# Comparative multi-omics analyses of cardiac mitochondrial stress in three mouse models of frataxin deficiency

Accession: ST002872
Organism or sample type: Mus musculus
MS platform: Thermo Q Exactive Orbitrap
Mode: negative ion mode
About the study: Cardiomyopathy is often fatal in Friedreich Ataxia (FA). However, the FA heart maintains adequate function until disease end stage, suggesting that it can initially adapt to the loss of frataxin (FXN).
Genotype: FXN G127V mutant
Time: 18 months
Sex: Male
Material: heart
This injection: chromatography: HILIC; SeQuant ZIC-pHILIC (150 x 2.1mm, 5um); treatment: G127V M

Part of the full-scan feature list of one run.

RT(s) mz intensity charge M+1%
879 358.840 1.4e4 - -
879 127.034 1.3e4 - -
880 604.069 2.5e4 - -
880 442.017 2.1e4 - -
880 160.025 2.0e4 - -
880 312.894 1.6e4 - -
880 243.062 1.6e4 - -
880 197.056 1.5e4 - -
880 132.057 1.2e4 - -
882 200.945 6.2e4 - -
882 238.901 4.1e4 - -
882 140.967 1.8e4 - -
882 292.905 1.7e4 - -
882 358.850 1.6e4 - -
882 282.948 1.4e4 - -
883 159.114 5.6e4 - -
883 103.004 4.7e4 - -
883 270.925 4.0e4 - -
883 314.896 3.2e4 - -
883 177.032 3.1e4 - -
883 357.998 2.8e4 - -
883 252.915 2.7e4 - -
883 336.878 2.2e4 - -
883 132.038 2.0e4 - -
883 181.938 1.9e4 - -
883 89.047 1.5e4 - -
884 230.997 8.3e4 - -
884 246.992 1.7e4 - -
884 189.040 1.3e4 - -
884 165.041 1.1e4 - -
886 254.981 8.2e4 - -
886 118.005 1.3e4 - -
887 195.906 2.3e4 - -
887 137.986 2.1e4 - -
887 272.883 1.8e4 - -
887 121.004 1.2e4 - -
889 325.071 2.8e4 - -
889 128.040 2.2e4 - -
889 117.024 1.3e4 - -
889 166.994 1.1e4 - -
